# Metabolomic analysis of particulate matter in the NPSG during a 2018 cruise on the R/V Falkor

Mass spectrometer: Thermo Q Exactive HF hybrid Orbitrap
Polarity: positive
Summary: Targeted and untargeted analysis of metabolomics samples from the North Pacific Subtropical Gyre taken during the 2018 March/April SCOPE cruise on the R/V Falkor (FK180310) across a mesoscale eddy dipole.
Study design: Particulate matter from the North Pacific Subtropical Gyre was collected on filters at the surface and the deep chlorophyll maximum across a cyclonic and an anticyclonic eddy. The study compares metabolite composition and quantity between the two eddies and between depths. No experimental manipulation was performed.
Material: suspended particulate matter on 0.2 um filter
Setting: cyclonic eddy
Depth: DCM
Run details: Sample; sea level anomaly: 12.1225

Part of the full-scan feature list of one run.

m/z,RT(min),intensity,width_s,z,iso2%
188.092,5.92,5.9e4,17,-,-
113.096,5.94,9.1e4,129,-,-
295.190,5.94,7.8e4,127,-,-
464.286,5.94,6.2e4,8,-,-
191.107,5.95,8.5e4,71,-,-
273.170,5.95,8.3e4,133,-,-
140.107,5.95,7.0e4,159,-,-
454.265,5.95,6.1e4,6,-,-
153.127,5.97,8.8e4,97,-,-
362.181,5.97,6.1e4,4,-,-
240.143,5.97,5.4e4,16,-,-
285.030,5.98,1.1e5,328,-,-
434.275,5.98,1.1e5,270,-,-
222.134,5.98,1.1e5,27,-,-
237.112,5.98,7.3e4,33,-,-
200.128,5.98,7.1e4,13,-,-
301.126,5.98,6.8e4,9,-,-
232.118,5.98,6.7e4,93,-,-
97.040,5.98,6.4e4,11,-,-
313.126,5.98,6.1e4,12,-,-
284.149,5.98,5.8e4,9,-,-
276.144,6.00,2.7e5,423,-,-
110.072,6.00,2.6e5,342,-,-
228.131,6.00,6.5e4,6,-,-
379.215,6.00,6.4e4,10,-,-
354.212,6.00,6.0e4,8,-,-
119.086,6.01,2.0e5,128,-,-
381.231,6.01,7.8e4,43,-,-
71.050,6.01,5.8e4,7,-,-
96.089,6.01,5.7e4,14,-,-
107.072,6.01,5.6e4,6,-,-
290.269,6.01,5.3e4,11,-,-
391.285,6.03,5.8e4,18,-,-
323.187,6.03,5.5e4,7,-,-
142.123,6.04,7.1e4,20,-,-
494.296,6.04,7.0e4,7,-,-
339.180,6.04,6.6e4,36,-,-
420.223,6.04,6.6e4,5,-,-
343.211,6.04,6.3e4,5,-,-
139.143,6.06,2.2e5,21,-,-
149.133,6.06,7.3e4,140,-,-
136.051,6.07,1.9e5,24,-,-
150.058,6.07,7.5e4,17,-,-
138.137,6.07,7.1e4,10,-,-
82.053,6.07,6.5e4,8,-,-
135.117,6.09,1.3e5,141,-,-
172.181,6.09,7.4e4,29,-,-
452.249,6.09,6.3e4,24,-,-
260.186,6.09,6.3e4,39,-,-
143.107,6.09,5.5e4,5,-,-
392.264,6.09,5.3e4,12,-,-
139.087,6.14,8.5e4,58,-,-
322.223,6.14,6.5e4,14,-,-
317.160,6.15,7.1e4,18,-,-
313.143,6.15,7.0e4,9,-,-
358.222,6.15,6.4e4,20,-,-
288.144,6.15,5.6e4,12,-,-
149.060,6.15,5.0e4,6,-,-
137.107,6.17,5.4e4,5,-,-
157.170,6.18,7.6e4,46,-,-
313.044,6.18,5.9e4,8,-,-
173.081,6.18,5.7e4,11,-,-
227.091,6.20,6.1e4,32,-,-
247.167,6.21,8.7e4,51,-,-
205.097,6.21,7.5e4,15,-,-
338.181,6.21,6.2e4,31,-,-
87.056,6.21,5.3e4,8,-,-
294.155,6.23,7.7e4,93,-,-
172.097,6.24,1.2e5,189,-,-
89.072,6.24,8.9e4,160,-,-
228.131,6.24,7.0e4,41,-,-
141.054,6.24,5.9e4,11,-,-
103.087,6.26,8.0e4,38,-,-
230.175,6.26,6.2e4,6,-,-
362.181,6.26,5.5e4,21,-,-
160.133,6.27,7.7e4,13,-,-
172.133,6.27,7.5e4,48,-,-
188.071,6.27,7.0e4,15,-,-
319.195,6.27,5.9e4,10,-,-
127.112,6.27,4.9e4,16,-,-
281.138,6.29,6.9e4,14,-,-
111.067,6.29,5.3e4,5,-,-
292.212,6.29,5.0e4,7,-,-
167.013,6.30,1.5e5,31,-,-
147.092,6.30,7.8e4,64,-,-
388.233,6.30,7.7e4,18,-,-
169.046,6.30,6.5e4,11,-,-
192.062,6.32,2.7e5,43,-,-
176.128,6.32,1.8e5,19,-,-
208.116,6.32,5.9e4,9,-,-
71.050,6.35,6.0e4,6,-,-
137.107,6.35,4.6e4,5,-,-
141.031,6.37,1.3e5,34,-,-
354.051,6.38,6.3e4,19,-,-
265.143,6.38,6.0e4,5,-,-
116.119,6.38,5.9e4,16,-,-
256.155,6.38,5.5e4,27,-,-
230.175,6.38,5.4e4,12,-,-
149.060,6.38,5.2e4,8,-,-
243.207,6.38,5.1e4,4,-,-
